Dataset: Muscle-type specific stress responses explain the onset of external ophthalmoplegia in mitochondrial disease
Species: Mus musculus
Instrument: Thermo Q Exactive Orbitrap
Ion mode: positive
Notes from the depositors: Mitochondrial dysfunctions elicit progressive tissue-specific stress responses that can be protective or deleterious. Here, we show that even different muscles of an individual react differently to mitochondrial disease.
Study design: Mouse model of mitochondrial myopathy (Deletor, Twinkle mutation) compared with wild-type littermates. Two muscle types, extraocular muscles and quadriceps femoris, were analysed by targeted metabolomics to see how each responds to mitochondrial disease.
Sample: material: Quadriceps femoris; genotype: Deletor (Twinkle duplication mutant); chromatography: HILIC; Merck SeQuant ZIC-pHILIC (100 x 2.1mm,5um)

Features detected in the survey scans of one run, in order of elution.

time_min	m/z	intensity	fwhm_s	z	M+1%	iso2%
5.71	139.085	1.8e5	18	-	-	-
5.71	82.065	1.5e5	19	-	-	-
5.71	321.192	1.1e5	29	-	-	-
5.71	318.100	1.0e5	18	-	-	-
5.71	383.207	9.9e4	20	-	-	-
5.71	76.039	9.3e4	18	-	-	-
5.73	384.203	4.1e5	15	1	21	-
5.73	237.170	8.1e4	11	-	-	-
5.77	236.118	1.5e5	12	-	-	-
5.77	85.028	1.0e5	16	-	-	-
5.77	340.177	8.5e4	15	-	-	-
5.79	254.141	1.1e6	16	-	-	-
5.79	259.096	7.5e5	13	1	8	-
5.79	237.114	6.7e5	16	-	-	-
5.79	165.076	4.0e5	13	-	-	-
5.79	201.052	3.6e5	38	-	-	-
5.79	251.129	3.1e5	33	-	-	-
5.79	253.144	2.6e5	16	-	-	-
5.79	386.173	1.6e5	21	-	-	-
5.79	229.140	1.6e5	12	-	-	-
5.79	187.058	1.6e5	12	-	-	-
5.79	208.099	1.6e5	12	-	-	-
5.79	258.100	1.5e5	14	-	-	-
5.79	203.224	1.1e5	9	-	-	-
5.79	182.118	9.1e4	12	-	-	-
5.81	439.161	3.7e5	8	-	-	-
5.81	326.198	2.1e5	26	-	-	-
5.81	472.175	1.9e5	41	-	-	-
5.81	438.165	1.2e5	7	-	-	-
5.81	178.086	1.2e5	16	-	-	-
5.81	191.085	1.1e5	20	-	-	-
5.81	171.138	9.1e4	5	-	-	-
5.82	102.055	9.2e4	21	-	-	-
5.82	146.027	9.2e4	13	-	-	-
5.84	229.136	1.2e5	11	-	-	-
5.84	253.128	1.1e5	28	-	-	-
5.86	332.186	1.1e5	25	-	-	-
5.88	82.053	1.6e6	8	-	-	-
5.88	70.065	2.2e5	28	-	-	-
5.88	123.040	2.2e5	19	-	-	-
5.88	262.180	1.7e5	14	-	-	-
5.90	59.061	1.1e6	22	-	-	-
5.90	88.076	6.6e5	16	-	-	-
5.90	72.081	4.0e5	15	-	-	-
5.90	250.105	2.9e5	17	-	-	-
5.90	181.010	2.3e5	12	-	-	-
5.90	205.121	1.9e5	7	-	-	-
5.90	164.067	1.5e5	3	-	-	-
5.94	139.046	3.4e5	12	-	-	-
5.94	137.028	2.7e5	13	-	-	-
5.94	55.029	1.3e5	7	-	-	-
5.96	328.223	2.2e6	30	1	18	-
5.96	182.104	1.2e6	14	-	-	-
5.96	175.002	1.2e6	16	-	-	-
5.96	372.186	3.9e5	8	-	-	-
5.96	116.107	2.9e5	19	-	-	-
5.96	160.062	2.4e5	15	-	-	-
5.96	370.115	1.7e5	7	-	-	-
5.98	137.089	1.0e6	10	-	-	-
5.98	137.004	8.9e5	9	-	-	-
5.98	85.028	7.9e5	8	-	-	-
5.98	137.087	6.9e5	16	-	-	-
5.98	200.054	3.6e5	10	-	-	-
5.98	138.030	3.2e5	15	-	-	-
5.98	102.091	3.1e5	15	-	-	-
5.98	384.295	2.5e5	33	-	-	-
6.00	119.035	9.2e5	15	-	-	-
6.00	55.029	3.5e5	6	-	-	-
6.00	307.151	3.2e5	9	-	-	-
6.00	232.129	3.0e5	8	-	-	-
6.00	105.074	2.6e5	8	-	-	-
6.00	95.024	1.5e5	17	-	-	-
6.02	178.072	6.3e5	13	-	-	-
6.02	206.102	4.7e5	12	-	-	-
6.02	148.097	4.5e5	10	-	-	-
6.02	239.103	3.7e5	8	-	-	-
6.02	201.123	3.1e5	13	-	-	-
6.02	219.170	2.2e5	12	-	-	-
6.04	364.136	5.5e5	12	-	-	-
6.04	310.132	4.9e5	6	-	-	-
6.04	59.073	3.9e5	12	-	-	-
6.04	213.123	3.8e5	19	-	-	-
6.04	312.167	3.8e5	8	-	-	-
6.04	60.045	3.6e5	9	-	-	-
6.04	158.081	2.3e5	8	-	-	-
6.04	274.140	2.0e5	14	-	-	-
6.04	60.081	1.6e5	13	-	-	-
6.06	187.108	1.2e6	13	-	-	-
6.06	58.065	1.1e6	12	-	-	-
6.06	161.092	9.4e5	7	-	-	-
6.06	112.051	7.2e5	8	-	-	-
6.06	154.072	7.1e5	12	-	-	-
6.06	130.050	4.9e5	7	-	-	-
6.06	119.090	2.9e5	16	-	-	-
6.06	217.119	2.9e5	9	-	-	-
6.06	67.029	2.8e5	17	-	-	-
6.06	130.159	2.7e5	76	-	-	-
6.06	274.081	2.7e5	14	-	-	-
6.06	163.133	2.0e5	19	-	-	-
6.06	126.055	1.6e5	15	-	-	-
